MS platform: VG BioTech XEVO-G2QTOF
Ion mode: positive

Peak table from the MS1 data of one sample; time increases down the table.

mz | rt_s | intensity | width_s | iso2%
199.169 | 591 | 1.2e2 | 2 | -
128.106 | 591 | 1.5e2 | 2 | -
109.522 | 591 | 1.4e2 | 1 | -
115.965 | 591 | 1.2e2 | 4 | -
153.127 | 592 | 2.1e2 | 2 | -
158.957 | 592 | 1.4e2 | 2 | -
279.228 | 592 | 2.1e2 | 2 | -
297.241 | 592 | 1.5e2 | 2 | -
158.963 | 592 | 1.3e2 | 2 | -
190.960 | 592 | 1.2e2 | 2 | -
284.910 | 592 | 1.2e2 | 2 | -
91.498 | 593 | 1.2e2 | 3 | -
130.052 | 593 | 2.1e2 | 2 | -
283.266 | 593 | 2.1e2 | 2 | -
496.346 | 593 | 1.8e2 | 1 | -
381.084 | 593 | 1.7e2 | 2 | -
153.134 | 593 | 1.5e2 | 2 | -
281.248 | 593 | 1.9e2 | 6 | -
449.106 | 593 | 1.2e2 | 4 | -
224.159 | 593 | 1.2e2 | 1 | -
140.998 | 593 | 2.6e2 | 1 | -
128.107 | 594 | 1.2e2 | 2 | -
110.019 | 594 | 2.6e2 | 1 | -
147.933 | 594 | 1.2e2 | 2 | -
153.131 | 594 | 1.1e2 | 2 | -
158.985 | 594 | 1.6e2 | 2 | -
165.981 | 594 | 1.3e2 | 2 | -
174.955 | 594 | 1.2e2 | 2 | -
148.062 | 594 | 2.4e2 | 3 | -
176.093 | 594 | 2.0e2 | 1 | -
142.991 | 594 | 1.3e2 | 2 | -
163.038 | 595 | 3.1e2 | 6 | -
297.247 | 595 | 1.2e2 | 3 | -
186.981 | 595 | 3.3e2 | 7 | -
141.984 | 595 | 2.7e2 | 4 | -
224.161 | 595 | 1.5e2 | 4 | -
176.090 | 596 | 2.9e2 | 1 | -
90.508 | 596 | 2.7e2 | 2 | -
182.958 | 596 | 1.4e2 | 3 | -
151.038 | 596 | 1.3e2 | 3 | -
186.978 | 596 | 2.8e2 | 5 | -
94.044 | 596 | 1.4e2 | 3 | -
223.995 | 596 | 1.1e2 | 5 | -
130.050 | 597 | 2.2e2 | 2 | -
355.099 | 597 | 1.4e2 | 5 | -
195.993 | 597 | 1.4e2 | 6 | -
449.114 | 597 | 1.1e2 | 4 | -
509.176 | 598 | 1.2e2 | 4 | -
101.070 | 598 | 2.1e2 | 3 | -
160.981 | 598 | 1.5e2 | 4 | -
182.961 | 598 | 1.5e2 | 4 | -
186.986 | 598 | 1.9e2 | 2 | -
114.014 | 598 | 1.2e2 | 5 | -
85.075 | 598 | 1.1e2 | 3 | -
147.932 | 598 | 2.2e2 | 3 | -
158.961 | 598 | 1.6e2 | 3 | -
99.511 | 598 | 1.2e2 | 5 | -
381.081 | 599 | 1.8e2 | 1 | -
188.958 | 599 | 1.4e2 | 1 | -
91.507 | 599 | 1.3e2 | 2 | -
256.914 | 599 | 1.2e2 | 2 | -
297.242 | 599 | 1.6e2 | 1 | -
255.232 | 600 | 2.2e2 | 5 | -
147.929 | 600 | 1.7e2 | 7 | -
112.515 | 600 | 1.7e2 | 2 | -
112.518 | 600 | 3.0e2 | 3 | -
449.114 | 600 | 2.2e2 | 1 | -
279.229 | 600 | 2.0e2 | 3 | -
281.246 | 600 | 1.5e2 | 5 | -
148.058 | 601 | 3.1e2 | 2 | -
109.521 | 601 | 1.4e2 | 6 | -
163.038 | 601 | 3.0e2 | 2 | -
160.091 | 601 | 1.3e2 | 2 | -
449.104 | 601 | 1.4e2 | 2 | -
284.912 | 601 | 1.6e2 | 5 | -
251.140 | 601 | 1.2e2 | 2 | -
283.266 | 602 | 2.0e2 | 1 | -
186.981 | 602 | 3.8e2 | 9 | -
188.962 | 602 | 1.1e2 | 1 | -
449.112 | 602 | 1.5e2 | 3 | -
317.123 | 602 | 1.2e2 | 2 | -
176.091 | 603 | 2.0e2 | 2 | -
251.136 | 603 | 1.3e2 | 3 | -
223.986 | 603 | 2.4e2 | 3 | -
151.034 | 603 | 1.9e2 | 1 | -
355.101 | 603 | 1.7e2 | 1 | -
113.016 | 603 | 3.8e2 | 10 | -
279.228 | 603 | 1.3e2 | 3 | -
149.930 | 603 | 2.0e2 | 3 | -
128.107 | 603 | 1.5e2 | 2 | -
255.231 | 604 | 1.6e2 | 1 | -
147.929 | 604 | 1.2e2 | 1 | -
256.230 | 604 | 1.2e2 | 2 | -
224.165 | 604 | 1.9e2 | 4 | -
279.159 | 604 | 3.1e2 | 6 | -
91.503 | 604 | 2.9e2 | 4 | -
317.113 | 604 | 2.0e2 | 4 | -
190.956 | 604 | 1.2e2 | 2 | -
148.060 | 605 | 1.9e2 | 2 | -
99.511 | 605 | 1.2e2 | 4 | -
150.027 | 605 | 1.1e2 | 6 | -
131.532 | 605 | 2.7e2 | 2 | -
130.049 | 605 | 2.1e2 | 4 | -
153.130 | 605 | 1.5e2 | 2 | -
140.995 | 605 | 1.6e2 | 4 | -
205.089 | 606 | 1.5e2 | 3 | -
143.958 | 606 | 1.2e2 | 9 | -
381.084 | 606 | 1.7e2 | 3 | -
279.234 | 606 | 1.6e2 | 3 | -
158.960 | 606 | 1.4e2 | 3 | -
176.092 | 606 | 3.1e2 | 3 | -
190.960 | 606 | 1.6e2 | 5 | -
151.035 | 606 | 1.4e2 | 3 | -
283.267 | 608 | 3.6e2 | 4 | -
112.521 | 608 | 2.3e2 | 3 | -
94.044 | 608 | 1.9e2 | 8 | -
255.235 | 608 | 2.2e2 | 4 | -
113.017 | 608 | 3.1e2 | 5 | -
160.097 | 609 | 2.4e2 | 4 | -
227.199 | 609 | 1.2e2 | 4 | -
279.230 | 609 | 2.0e2 | 2 | -
648.220 | 609 | 1.3e2 | 4 | -
148.063 | 609 | 2.8e2 | 4 | -
110.022 | 609 | 1.5e2 | 7 | -
171.150 | 609 | 1.4e2 | 4 | -
91.006 | 609 | 1.3e2 | 1 | -
195.993 | 609 | 1.6e2 | 2 | -
110.017 | 609 | 1.5e2 | 2 | -
284.908 | 609 | 1.3e2 | 3 | -
165.981 | 610 | 2.1e2 | 2 | -
158.966 | 610 | 1.2e2 | 3 | -
147.932 | 610 | 1.2e2 | 5 | -
186.979 | 610 | 3.4e2 | 3 | -
163.039 | 610 | 3.3e2 | 6 | -
141.984 | 610 | 2.7e2 | 8 | -
381.080 | 610 | 2.0e2 | 2 | -
112.518 | 610 | 3.2e2 | 3 | -
140.994 | 610 | 2.6e2 | 6 | -
160.096 | 610 | 1.6e2 | 5 | -
190.955 | 610 | 1.5e2 | 2 | -
101.070 | 610 | 1.2e2 | 1 | -
91.503 | 610 | 2.2e2 | 2 | -
90.509 | 611 | 3.0e2 | 2 | -
176.094 | 611 | 2.4e2 | 4 | -
140.998 | 611 | 1.5e2 | 1 | -
165.983 | 611 | 1.2e2 | 1 | -
381.095 | 611 | 1.1e2 | 2 | -
171.147 | 612 | 1.6e2 | 1 | -
153.125 | 612 | 1.6e2 | 2 | -
143.957 | 612 | 2.1e2 | 1 | -
112.517 | 612 | 2.9e2 | 1 | -
279.232 | 612 | 1.9e2 | 2 | -
353.084 | 613 | 1.4e2 | 2 | -
297.245 | 613 | 1.3e2 | 3 | -
110.021 | 613 | 1.2e2 | 5 | -
449.110 | 613 | 1.8e2 | 4 | -
224.163 | 613 | 1.7e2 | 7 | -
267.264 | 613 | 1.2e2 | 3 | -
156.990 | 613 | 2.6e2 | 2 | -
149.023 | 613 | 1.5e2 | 3 | -
341.197 | 613 | 1.4e2 | 2 | -
130.051 | 614 | 2.3e2 | 3 | -
341.206 | 614 | 1.5e2 | 4 | -
141.983 | 614 | 3.0e2 | 1 | -
111.524 | 614 | 2.3e2 | 2 | -
132.528 | 614 | 1.1e2 | 3 | -
94.045 | 614 | 1.9e2 | 2 | -
142.118 | 614 | 1.3e2 | 2 | -
255.237 | 614 | 2.6e2 | 2 | -
682.408 | 614 | 1.4e2 | 1 | -
188.954 | 614 | 1.4e2 | 3 | -
176.091 | 615 | 2.2e2 | 2 | -
509.179 | 615 | 1.2e2 | 2 | -
158.985 | 615 | 1.7e2 | 5 | -
140.997 | 615 | 1.6e2 | 1 | -
116.070 | 615 | 1.6e2 | 4 | -
190.959 | 615 | 1.3e2 | 2 | -
284.266 | 615 | 2.0e2 | 3 | -
381.079 | 616 | 2.0e2 | 2 | -
355.103 | 616 | 1.3e2 | 7 | -
127.038 | 616 | 1.2e2 | 5 | -
147.927 | 616 | 1.5e2 | 1 | -
101.071 | 616 | 1.4e2 | 8 | -
511.198 | 616 | 1.4e2 | 1 | -
268.081 | 616 | 1.2e2 | 4 | -
224.167 | 616 | 1.1e2 | 3 | -
284.904 | 616 | 1.6e2 | 3 | -
160.095 | 617 | 2.6e2 | 2 | -
128.106 | 617 | 1.9e2 | 2 | -
132.529 | 617 | 1.3e2 | 3 | -
151.034 | 618 | 2.2e2 | 4 | -
91.503 | 619 | 2.9e2 | 5 | -
284.912 | 619 | 1.8e2 | 2 | -
148.058 | 619 | 1.6e2 | 4 | -
131.532 | 619 | 2.4e2 | 3 | -
449.106 | 619 | 2.3e2 | 1 | -
182.961 | 619 | 2.3e2 | 6 | -
140.993 | 619 | 2.0e2 | 5 | -
110.020 | 619 | 1.7e2 | 1 | -
267.269 | 619 | 1.7e2 | 5 | -
